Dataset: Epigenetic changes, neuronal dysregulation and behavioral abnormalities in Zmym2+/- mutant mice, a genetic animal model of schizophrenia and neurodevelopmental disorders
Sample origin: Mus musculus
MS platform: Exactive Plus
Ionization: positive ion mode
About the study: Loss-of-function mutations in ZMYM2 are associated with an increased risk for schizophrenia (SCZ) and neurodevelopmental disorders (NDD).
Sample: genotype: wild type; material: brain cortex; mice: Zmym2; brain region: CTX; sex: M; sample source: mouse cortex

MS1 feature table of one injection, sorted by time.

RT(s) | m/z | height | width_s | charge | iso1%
405 | 569.193 | 7.8e4 | 4 | - | -
406 | 400.353 | 1.1e5 | 9 | - | -
406 | 459.269 | 1.0e5 | 8 | - | -
406 | 419.339 | 1.0e5 | 5 | - | -
406 | 843.649 | 1.0e5 | 4 | 1 | 49
406 | 508.459 | 1.0e5 | 3 | - | -
406 | 402.373 | 8.7e4 | 3 | - | -
407 | 425.340 | 5.8e5 | 4 | 1 | 34
407 | 385.347 | 2.1e5 | 3 | 1 | 29
407 | 638.423 | 1.5e5 | 4 | 1 | 62
407 | 464.432 | 1.1e5 | 3 | 1 | 37
408 | 420.405 | 1.2e5 | 3 | - | -
410 | 580.435 | 1.4e5 | 4 | 1 | 36
411 | 385.332 | 2.2e5 | 7 | 1 | 22
411 | 489.314 | 1.9e5 | 4 | - | -
412 | 409.368 | 1.2e5 | 9 | 1 | 34
412 | 236.062 | 7.7e4 | 23 | - | -
412 | 463.377 | 1.9e5 | 6 | - | -
415 | 652.439 | 3.1e5 | 3 | 1 | 56
415 | 416.390 | 8.9e4 | 4 | 1 | 33
415 | 399.363 | 1.8e5 | 3 | 1 | 33
415 | 512.505 | 6.9e5 | 3 | 1 | 36
416 | 464.374 | 2.0e5 | 14 | - | -
416 | 456.318 | 1.5e5 | 13 | - | -
418 | 455.314 | 4.4e5 | 14 | - | -
418 | 635.490 | 1.4e5 | 8 | 2 | 68
419 | 423.345 | 1.7e5 | 5 | - | -
419 | 399.348 | 4.4e5 | 5 | 1 | 23
420 | 425.400 | 9.4e4 | 10 | - | -
420 | 381.337 | 8.9e4 | 7 | - | -
420 | 493.351 | 1.4e5 | 4 | 1 | 29
420 | 467.410 | 2.7e5 | 5 | 1 | 29
420 | 498.452 | 1.5e5 | 8 | 1 | 32
420 | 489.393 | 1.1e5 | 6 | 1 | 35
421 | 488.396 | 2.7e5 | 3 | - | -
421 | 449.399 | 9.7e4 | 5 | 1 | 31
421 | 236.084 | 9.3e4 | 43 | - | -
422 | 367.337 | 2.2e5 | 3 | 1 | 32
422 | 539.468 | 9.7e4 | 11 | - | -
422 | 405.314 | 9.1e4 | 3 | 1 | 35
422 | 458.421 | 2.1e5 | 10 | - | -
422 | 236.060 | 8.7e4 | 51 | - | -
423 | 226.952 | 8.4e4 | 65 | - | -
427 | 383.332 | 5.3e5 | 4 | 1 | 32
427 | 405.314 | 1.4e5 | 3 | - | -
428 | 383.352 | 3.6e5 | 6 | - | -
428 | 446.421 | 8.4e4 | 5 | 1 | 34
428 | 437.361 | 5.0e5 | 6 | 1 | 27
428 | 405.334 | 1.1e5 | 9 | - | -
428 | 395.351 | 1.1e5 | 5 | - | -
428 | 384.357 | 9.5e4 | 5 | - | -
429 | 362.340 | 1.8e5 | 3 | 1 | 23
429 | 664.512 | 1.1e5 | 7 | - | -
429 | 400.379 | 1.4e5 | 8 | 1 | 31
429 | 934.642 | 1.3e5 | 3 | 1 | 72
430 | 340.358 | 6.6e5 | 4 | 1 | 27
430 | 371.400 | 7.9e4 | 3 | - | -
430 | 939.597 | 1.2e5 | 3 | 1 | 67
430 | 955.572 | 8.5e4 | 3 | 1 | 59
431 | 665.013 | 9.6e4 | 7 | - | -
433 | 450.158 | 2.1e5 | 50 | - | -
434 | 498.347 | 1.7e5 | 8 | 1 | 31
435 | 503.302 | 1.6e5 | 11 | 1 | 37
435 | 479.372 | 1.2e5 | 11 | 1 | 36
435 | 366.374 | 4.8e5 | 3 | 1 | 27
435 | 463.377 | 2.8e5 | 8 | - | -
435 | 388.356 | 2.0e5 | 3 | 1 | 28
435 | 439.355 | 1.1e5 | 4 | 1 | 39
435 | 367.337 | 1.1e5 | 4 | 1 | 34
436 | 397.416 | 8.8e4 | 4 | - | -
437 | 270.978 | 1.1e5 | 65 | - | -
437 | 426.394 | 8.9e4 | 9 | - | -
438 | 385.347 | 5.1e5 | 4 | 1 | 27
438 | 407.329 | 1.3e5 | 4 | - | -
438 | 465.393 | 1.1e5 | 7 | - | -
438 | 650.443 | 1.1e5 | 4 | - | -
438 | 416.384 | 8.3e4 | 3 | - | -
439 | 432.406 | 3.6e5 | 4 | 1 | 36
439 | 446.421 | 1.1e5 | 3 | 1 | 33
439 | 503.408 | 7.6e4 | 6 | - | -
439 | 415.379 | 3.4e5 | 3 | - | -
439 | 453.335 | 1.6e5 | 4 | - | -
440 | 693.532 | 1.1e5 | 8 | 2 | 87
440 | 394.296 | 1.0e5 | 71 | - | -
441 | 449.361 | 2.5e5 | 4 | - | -
441 | 428.383 | 7.8e4 | 3 | - | -
442 | 429.374 | 9.0e4 | 5 | - | -
442 | 485.304 | 9.8e4 | 4 | 1 | 32
443 | 478.390 | 3.6e5 | 4 | 1 | 29
443 | 467.293 | 1.0e5 | 4 | 1 | 31
443 | 505.402 | 8.6e4 | 3 | - | -
444 | 445.311 | 1.0e5 | 3 | 1 | 43
446 | 494.567 | 1.1e5 | 5 | - | -
448 | 540.536 | 6.7e5 | 6 | 1 | 35
448 | 702.215 | 2.2e5 | 3 | 1 | 70
448 | 302.938 | 9.5e4 | 66 | - | -
448 | 288.922 | 8.8e4 | 65 | - | -
448 | 798.566 | 1.1e5 | 8 | 1 | 65
448 | 547.435 | 9.8e4 | 12 | - | -
448 | 774.565 | 9.1e4 | 5 | 1 | 56
448 | 575.466 | 8.6e4 | 13 | - | -
449 | 792.577 | 1.5e5 | 4 | 1 | 76
449 | 596.526 | 1.4e5 | 16 | - | -
449 | 414.395 | 1.0e5 | 5 | - | -
449 | 397.368 | 2.8e5 | 13 | 1 | 31
449 | 640.552 | 2.0e5 | 11 | - | -
449 | 437.400 | 1.8e5 | 8 | 1 | 30
449 | 461.363 | 1.6e5 | 13 | - | -
449 | 469.390 | 1.4e5 | 9 | - | -
449 | 419.388 | 1.4e5 | 3 | - | -
449 | 528.427 | 1.3e5 | 12 | - | -
449 | 710.594 | 1.2e5 | 10 | - | -
449 | 407.352 | 1.1e5 | 14 | - | -
449 | 500.395 | 1.1e5 | 9 | - | -
449 | 467.374 | 1.0e5 | 11 | - | -
449 | 395.316 | 9.9e4 | 9 | - | -
449 | 393.337 | 9.8e4 | 10 | - | -
449 | 395.353 | 9.7e4 | 9 | - | -
449 | 463.415 | 9.3e4 | 8 | - | -
449 | 543.482 | 9.2e4 | 8 | - | -
449 | 652.552 | 9.1e4 | 18 | - | -
449 | 407.314 | 8.5e4 | 13 | - | -
449 | 628.516 | 8.3e4 | 7 | - | -
449 | 627.539 | 8.2e4 | 10 | - | -
449 | 539.432 | 8.2e4 | 8 | - | -
449 | 549.452 | 8.0e4 | 11 | - | -
449 | 329.269 | 7.9e4 | 11 | - | -
449 | 609.510 | 7.8e4 | 10 | - | -
449 | 401.342 | 7.7e4 | 15 | - | -
449 | 610.471 | 7.7e4 | 9 | - | -
449 | 367.321 | 7.5e4 | 11 | - | -
449 | 521.420 | 7.5e4 | 12 | - | -
449 | 472.437 | 4.0e5 | 7 | 1 | 42
449 | 399.348 | 3.0e5 | 9 | - | -
449 | 332.288 | 2.6e5 | 6 | - | -
449 | 776.581 | 2.5e5 | 5 | 1 | 61
449 | 567.499 | 2.1e5 | 10 | - | -
449 | 511.437 | 2.0e5 | 9 | - | -
449 | 584.490 | 1.9e5 | 12 | - | -
449 | 612.521 | 1.8e5 | 12 | 1 | 43
449 | 760.586 | 1.8e5 | 2 | 1 | 54
449 | 483.405 | 1.6e5 | 9 | - | -
449 | 416.374 | 1.4e5 | 9 | 1 | 35
449 | 472.401 | 1.3e5 | 11 | - | -
449 | 814.560 | 1.2e5 | 2 | - | -
449 | 343.285 | 1.2e5 | 9 | - | -
449 | 610.541 | 1.2e5 | 21 | 1 | 42
449 | 640.516 | 1.1e5 | 11 | - | -
449 | 379.321 | 1.1e5 | 9 | - | -
449 | 449.399 | 1.1e5 | 9 | - | -
449 | 299.258 | 9.9e4 | 9 | - | -
449 | 462.147 | 9.6e4 | 5 | - | -
449 | 454.425 | 9.2e4 | 7 | - | -
449 | 481.390 | 9.1e4 | 11 | - | -
449 | 399.311 | 9.1e4 | 7 | - | -
449 | 567.464 | 8.9e4 | 3 | - | -
449 | 581.479 | 8.7e4 | 6 | - | -
449 | 682.527 | 8.7e4 | 10 | - | -
449 | 837.548 | 8.6e4 | 8 | 1 | 54
449 | 405.373 | 8.4e4 | 10 | - | -
449 | 537.489 | 8.1e4 | 9 | - | -
449 | 822.566 | 8.0e4 | 5 | - | -
449 | 622.445 | 8.0e4 | 2 | - | -
449 | 413.363 | 4.7e5 | 7 | 1 | 23
449 | 441.395 | 2.4e5 | 8 | - | -
449 | 385.332 | 2.4e5 | 9 | 1 | 24
449 | 455.410 | 2.1e5 | 7 | - | -
449 | 598.506 | 1.9e5 | 9 | - | -
449 | 682.563 | 1.3e5 | 10 | - | -
449 | 523.437 | 1.2e5 | 11 | - | -
449 | 479.410 | 1.1e5 | 9 | - | -
449 | 427.343 | 1.0e5 | 8 | - | -
449 | 509.421 | 1.0e5 | 10 | - | -
449 | 458.385 | 1.0e5 | 11 | - | -
449 | 297.279 | 9.5e4 | 21 | - | -
449 | 734.570 | 8.1e4 | 2 | - | -
449 | 486.380 | 8.1e4 | 11 | - | -
449 | 511.401 | 7.8e4 | 9 | - | -
450 | 553.484 | 2.4e5 | 8 | - | -
450 | 552.197 | 1.4e5 | 3 | - | -
450 | 668.582 | 1.2e5 | 11 | - | -
450 | 444.369 | 9.9e4 | 11 | - | -
450 | 553.198 | 8.4e4 | 2 | - | -
450 | 313.274 | 7.9e5 | 9 | 1 | 22
450 | 341.305 | 7.3e5 | 6 | 1 | 25
450 | 376.342 | 6.7e5 | 5 | 1 | 26
450 | 348.311 | 3.3e5 | 6 | 1 | 22
450 | 387.363 | 2.7e5 | 4 | 1 | 35
450 | 425.363 | 2.5e5 | 11 | - | -
450 | 435.346 | 1.6e5 | 12 | - | -
450 | 836.545 | 1.6e5 | 7 | - | -
450 | 486.416 | 1.4e5 | 10 | - | -
450 | 388.343 | 1.2e5 | 11 | - | -
450 | 477.431 | 1.1e5 | 6 | - | -
450 | 537.453 | 1.0e5 | 9 | - | -
450 | 339.290 | 9.8e4 | 8 | - | -
450 | 421.368 | 9.4e4 | 15 | - | -
450 | 327.253 | 9.3e4 | 6 | - | -
450 | 623.525 | 9.0e4 | 8 | - | -
450 | 535.473 | 8.9e4 | 8 | - | -
450 | 666.568 | 8.7e4 | 20 | - | -
450 | 540.427 | 8.7e4 | 29 | - | -
450 | 570.438 | 8.4e4 | 11 | - | -
450 | 374.327 | 8.0e4 | 11 | - | -
450 | 600.485 | 7.6e4 | 9 | - | -
450 | 535.436 | 7.6e4 | 10 | - | -
450 | 608.466 | 5.1e5 | 4 | 1 | 41
450 | 821.697 | 4.7e5 | 5 | 1 | 62
450 | 243.211 | 3.6e5 | 4 | 1 | 22
450 | 404.389 | 3.4e5 | 4 | - | -
450 | 453.351 | 3.3e5 | 4 | 1 | 40
450 | 793.193 | 3.2e5 | 2 | 2 | 51
450 | 539.468 | 2.3e5 | 8 | - | -
450 | 439.379 | 2.3e5 | 14 | - | -
450 | 386.378 | 2.1e5 | 4 | - | -
450 | 401.378 | 2.0e5 | 4 | - | -
450 | 257.227 | 2.0e5 | 4 | - | -
450 | 259.242 | 1.4e5 | 4 | - | -
450 | 287.273 | 1.4e5 | 4 | - | -
450 | 820.701 | 1.2e5 | 5 | - | -
450 | 233.226 | 1.2e5 | 4 | - | -
450 | 247.243 | 1.2e5 | 5 | - | -
450 | 435.384 | 1.1e5 | 8 | - | -
450 | 985.869 | 1.1e5 | 3 | 2 | 169
450 | 452.355 | 1.0e5 | 3 | - | -
450 | 867.704 | 9.9e4 | 2 | - | -
450 | 285.258 | 9.6e4 | 3 | - | -
450 | 273.258 | 9.6e4 | 4 | - | -
450 | 229.195 | 9.1e4 | 3 | - | -
450 | 367.337 | 8.2e4 | 9 | - | -
450 | 267.269 | 8.1e4 | 5 | - | -
450 | 451.415 | 7.9e4 | 7 | - | -
450 | 680.583 | 7.7e4 | 13 | - | -
450 | 599.510 | 1.2e5 | 7 | 2 | 48
450 | 495.405 | 9.3e4 | 13 | - | -
450 | 423.384 | 8.8e4 | 13 | - | -
451 | 795.700 | 7.6e5 | 4 | 1 | 60
451 | 477.393 | 1.9e5 | 8 | - | -
451 | 792.692 | 1.9e5 | 3 | - | -
451 | 582.510 | 1.5e5 | 16 | - | -
451 | 523.473 | 1.2e5 | 12 | - | -
451 | 313.289 | 1.2e5 | 4 | - | -
451 | 655.336 | 1.1e5 | 14 | - | -
451 | 551.468 | 9.2e4 | 10 | - | -
451 | 239.237 | 8.5e4 | 9 | - | -
451 | 299.274 | 8.4e4 | 3 | - | -
451 | 383.316 | 1.4e5 | 11 | - | -
451 | 405.392 | 1.1e5 | 4 | - | -
451 | 355.285 | 9.3e4 | 13 | - | -
451 | 497.385 | 7.8e4 | 7 | - | -
451 | 528.463 | 1.7e5 | 10 | - | -
451 | 397.332 | 1.5e5 | 12 | - | -
451 | 280.103 | 1.1e5 | 7 | - | -
451 | 330.301 | 1.0e5 | 20 | - | -
451 | 556.423 | 9.0e4 | 10 | - | -
451 | 439.342 | 7.6e4 | 8 | - | -
451 | 509.458 | 2.3e5 | 10 | - | -
451 | 654.567 | 1.6e5 | 10 | - | -
451 | 441.358 | 1.4e5 | 7 | - | -
451 | 808.550 | 1.1e5 | 4 | 1 | 49
451 | 738.625 | 8.7e4 | 11 | - | -
451 | 472.364 | 7.6e4 | 9 | - | -
452 | 357.301 | 1.6e5 | 8 | - | -
452 | 512.468 | 1.3e5 | 15 | - | -
452 | 302.269 | 1.3e5 | 19 | - | -
452 | 507.442 | 1.1e5 | 9 | - | -
452 | 521.457 | 1.1e5 | 9 | - | -
452 | 413.327 | 9.9e4 | 8 | - | -
452 | 353.306 | 9.1e4 | 8 | - | -
452 | 369.314 | 8.8e4 | 4 | - | -
452 | 724.574 | 8.5e4 | 12 | - | -
452 | 496.445 | 8.4e4 | 12 | - | -
452 | 614.500 | 8.2e4 | 9 | - | -
452 | 740.605 | 8.0e4 | 7 | - | -
452 | 712.574 | 7.8e4 | 11 | - | -
452 | 500.432 | 1.4e5 | 10 | - | -
452 | 514.411 | 1.4e5 | 10 | - | -
452 | 626.501 | 1.2e5 | 10 | - | -
452 | 724.610 | 1.1e5 | 11 | - | -
452 | 722.555 | 1.0e5 | 8 | 2 | 80
452 | 568.458 | 9.5e4 | 13 | - | -
452 | 668.511 | 8.4e4 | 12 | - | -
452 | 542.479 | 2.4e5 | 9 | - | -
452 | 525.452 | 2.3e5 | 7 | - | -
452 | 626.537 | 1.9e5 | 11 | - | -
452 | 481.426 | 1.8e5 | 10 | - | -
452 | 469.426 | 1.8e5 | 6 | - | -
452 | 514.448 | 1.6e5 | 10 | - | -
452 | 483.442 | 1.5e5 | 6 | - | -
452 | 568.495 | 1.5e5 | 13 | - | -
452 | 654.533 | 1.3e5 | 9 | - | -
452 | 668.548 | 1.3e5 | 12 | - | -
452 | 430.354 | 9.7e4 | 11 | - | -
452 | 518.406 | 7.9e4 | 6 | - | -
452 | 750.508 | 7.8e4 | 4 | - | -
452 | 595.494 | 7.8e4 | 10 | - | -
452 | 505.425 | 7.5e4 | 21 | - | -
453 | 505.291 | 3.2e5 | 3 | 1 | 30
453 | 430.390 | 2.7e5 | 8 | 2 | 35
453 | 556.494 | 2.2e5 | 10 | 1 | 39
453 | 453.394 | 2.0e5 | 9 | - | -
453 | 570.475 | 1.6e5 | 11 | 1 | 44
453 | 455.374 | 1.5e5 | 7 | - | -
453 | 556.459 | 1.5e5 | 10 | 1 | 43
453 | 493.426 | 1.1e5 | 9 | - | -
453 | 491.447 | 9.5e4 | 8 | - | -
453 | 585.493 | 9.2e4 | 7 | - | -
453 | 593.515 | 8.8e4 | 9 | - | -
453 | 638.537 | 8.4e4 | 14 | - | -
453 | 549.489 | 8.2e4 | 10 | - | -
453 | 696.542 | 8.0e4 | 13 | - | -
453 | 385.347 | 2.3e5 | 6 | - | -
453 | 383.331 | 2.2e5 | 8 | - | -
453 | 467.410 | 1.8e5 | 11 | - | -
453 | 570.510 | 1.8e5 | 12 | 1 | 50
453 | 542.443 | 1.7e5 | 11 | 1 | 38
453 | 497.421 | 1.6e5 | 8 | - | -
453 | 696.578 | 1.3e5 | 10 | - | -
453 | 598.470 | 1.2e5 | 10 | - | -
453 | 612.485 | 1.2e5 | 10 | - | -
453 | 584.454 | 1.1e5 | 9 | - | -
453 | 565.484 | 9.8e4 | 7 | - | -
453 | 670.527 | 9.6e4 | 9 | - | -
453 | 579.499 | 9.5e4 | 7 | - | -
453 | 642.532 | 9.0e4 | 8 | - | -
453 | 682.598 | 8.8e4 | 11 | - | -
453 | 510.462 | 8.8e4 | 7 | - | -
453 | 598.542 | 8.2e4 | 15 | - | -
453 | 641.556 | 8.2e4 | 9 | - | -
453 | 616.480 | 8.1e4 | 8 | - | -
453 | 824.545 | 7.8e4 | 4 | - | -
453 | 656.547 | 7.8e4 | 8 | - | -
453 | 426.367 | 7.5e4 | 6 | - | -
453 | 281.248 | 7.5e4 | 10 | - | -
453 | 584.526 | 1.4e5 | 11 | - | -
453 | 581.515 | 1.2e5 | 10 | - | -
453 | 234.951 | 1.1e5 | 115 | - | -
453 | 710.558 | 8.6e4 | 11 | - | -
453 | 607.531 | 7.9e4 | 8 | - | -
453 | 738.589 | 7.8e4 | 11 | - | -
453 | 558.474 | 8.4e4 | 9 | - | -
454 | 540.499 | 8.8e4 | 30 | - | -
454 | 431.393 | 8.4e4 | 10 | - | -
454 | 533.403 | 9.4e4 | 3 | - | -
454 | 589.482 | 8.4e4 | 14 | - | -
454 | 750.563 | 7.6e4 | 2 | - | -
454 | 561.450 | 7.9e4 | 13 | - | -
455 | 553.391 | 4.7e5 | 8 | 1 | 34
455 | 642.211 | 1.3e5 | 3 | 1 | 58
455 | 288.922 | 9.7e4 | 46 | - | -
456 | 442.405 | 1.3e5 | 3 | 1 | 46
456 | 562.451 | 1.3e5 | 4 | - | -
456 | 657.236 | 4.0e5 | 5 | 1 | 30
456 | 918.487 | 2.4e5 | 5 | 2 | 101
456 | 568.530 | 8.5e4 | 9 | - | -
456 | 453.430 | 1.1e5 | 11 | - | -
456 | 940.970 | 1.6e5 | 5 | 2 | 67
456 | 524.557 | 1.1e5 | 48 | - | -
456 | 624.557 | 9.6e4 | 22 | - | -
457 | 516.427 | 5.0e5 | 3 | 1 | 32
457 | 521.382 | 1.1e5 | 6 | - | -
457 | 530.442 | 9.6e4 | 9 | - | -
457 | 929.478 | 8.2e4 | 5 | - | -
457 | 526.483 | 9.7e4 | 22 | - | -
457 | 495.442 | 2.2e5 | 12 | - | -
457 | 940.468 | 1.7e5 | 5 | - | -
457 | 547.403 | 1.3e5 | 4 | 1 | 45
458 | 578.446 | 2.5e5 | 4 | 1 | 32
458 | 429.395 | 1.6e5 | 3 | - | -
458 | 569.385 | 7.9e5 | 5 | 1 | 34
458 | 451.377 | 4.5e5 | 4 | 1 | 32
458 | 500.468 | 1.1e5 | 16 | - | -
458 | 399.384 | 9.8e4 | 3 | - | -
458 | 427.379 | 6.5e5 | 5 | 1 | 24
458 | 486.453 | 2.9e5 | 7 | 1 | 35
458 | 446.421 | 1.9e5 | 3 | 1 | 39
458 | 409.383 | 1.3e5 | 3 | 1 | 30
458 | 444.405 | 2.7e5 | 14 | 1 | 33
458 | 491.408 | 2.0e5 | 6 | 1 | 34
458 | 449.376 | 8.9e4 | 3 | - | -
459 | 449.361 | 2.7e5 | 5 | - | -
460 | 456.404 | 1.5e5 | 19 | - | -
461 | 386.278 | 1.7e5 | 3 | - | -
461 | 889.500 | 4.0e5 | 3 | 1 | 55
461 | 751.572 | 7.5e4 | 7 | 1 | 63
461 | 849.507 | 1.0e5 | 3 | 1 | 60
461 | 385.274 | 6.2e5 | 3 | - | -
461 | 867.518 | 2.2e5 | 3 | 1 | 56
461 | 451.362 | 2.0e5 | 54 | - | -
461 | 911.482 | 1.0e5 | 3 | 1 | 48
461 | 425.267 | 7.6e4 | 3 | - | -
462 | 379.249 | 1.9e5 | 4 | 1 | 28
463 | 411.275 | 1.2e5 | 4 | 1 | 30
464 | 640.589 | 8.6e4 | 5 | - | -
464 | 652.516 | 3.2e5 | 5 | 1 | 53
464 | 450.158 | 2.1e5 | 42 | - | -
464 | 860.545 | 2.2e5 | 3 | 1 | 60
467 | 759.931 | 9.5e4 | 3 | - | -
467 | 678.508 | 6.7e5 | 4 | 1 | 39
467 | 411.384 | 3.7e5 | 6 | - | -
